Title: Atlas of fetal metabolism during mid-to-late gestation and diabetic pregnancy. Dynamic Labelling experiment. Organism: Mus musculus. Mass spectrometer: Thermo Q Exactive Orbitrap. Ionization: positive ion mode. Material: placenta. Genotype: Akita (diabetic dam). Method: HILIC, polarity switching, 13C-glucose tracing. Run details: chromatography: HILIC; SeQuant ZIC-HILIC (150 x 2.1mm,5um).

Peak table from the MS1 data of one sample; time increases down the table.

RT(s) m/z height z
535 790.7240 7.5e3 -
535 111.0918 5.3e3 -
535 343.0388 5.2e3 -
535 176.0914 5.2e3 -
538 611.0238 9.7e4 1
538 426.9896 5.7e4 -
538 567.0601 4.2e4 -
538 298.0516 3.8e4 -
538 738.2428 3.7e4 1
538 134.0445 3.6e4 -
538 292.9810 2.5e4 -
538 274.9704 2.3e4 -
538 307.0315 1.8e4 -
538 404.0937 1.6e4 -
538 555.1881 1.5e4 -
538 730.9823 1.0e4 -
538 230.2469 8.6e3 -
538 227.0653 7.7e3 -
538 752.9629 7.4e3 -
538 212.1123 7.3e3 -
538 752.0410 6.9e3 -
538 626.9978 6.1e3 -
538 433.3293 5.2e3 -
538 504.1902 5.2e3 -
538 125.0820 4.3e3 -
542 199.0320 5.8e4 -
542 144.9818 5.1e4 -
542 261.1546 3.9e4 -
542 102.1279 3.3e4 -
542 633.0055 3.1e4 1
542 471.0573 2.7e4 -
542 617.9460 2.7e4 -
542 706.0807 2.2e4 -
542 618.1970 2.0e4 -
542 201.0979 1.6e4 -
542 122.0810 1.5e4 -
542 823.5937 1.5e4 -
542 493.0391 1.1e4 -
542 823.4245 9.3e3 3
542 617.6951 9.1e3 -
542 618.4467 7.8e3 -
542 97.0762 4.6e3 -
545 289.1608 6.2e4 -
545 706.2244 3.1e4 -
545 186.9115 2.6e4 -
545 617.8213 2.2e4 -
545 538.0813 2.1e4 -
545 618.0711 1.9e4 -
545 464.2329 1.9e4 -
545 706.3666 1.3e4 -
545 705.9374 1.2e4 -
549 152.0563 9.1e4 -
549 386.0456 5.0e4 -
549 408.0275 1.7e4 -
549 265.0551 1.1e4 -
552 98.9844 7.4e4 -
552 304.9997 4.9e4 -
552 243.0732 4.4e4 -
552 145.0968 1.6e4 -
552 278.0626 1.3e4 -
552 326.9817 1.2e4 -
552 140.0104 1.2e4 -
555 175.0821 9.2e4 -
555 225.0151 8.4e4 -
555 207.0048 4.7e4 -
555 362.1179 1.8e4 -
555 794.0754 1.8e4 1
555 594.9346 1.7e4 -
555 594.5576 1.6e4 -
555 595.8087 1.6e4 -
555 333.0569 1.4e4 -
555 594.6836 1.3e4 -
555 671.9232 9.4e3 -
555 790.8001 9.4e3 -
555 951.0900 7.8e3 -
555 360.9949 7.2e3 -
555 122.0600 6.6e3 -
555 234.1329 6.5e3 -
555 140.0703 5.5e3 -
559 681.2095 9.0e4 -
559 551.9646 8.7e4 1
559 680.9233 8.3e4 -
559 596.1846 6.7e4 -
559 681.3529 6.4e4 -
559 596.0593 6.2e4 -
559 794.4100 5.2e4 3
559 595.9330 5.2e4 2
559 148.0600 5.1e4 -
559 953.2927 4.5e4 -
559 953.0919 4.3e4 -
559 596.3098 3.9e4 -
559 680.7801 3.8e4 1
559 681.4961 3.5e4 -
559 794.2425 3.5e4 3
559 573.9466 3.4e4 -
559 291.1544 1.9e4 -
559 681.6392 1.8e4 -
559 589.9493 1.7e4 -
559 299.0838 1.5e4 -
559 679.3510 1.3e4 -
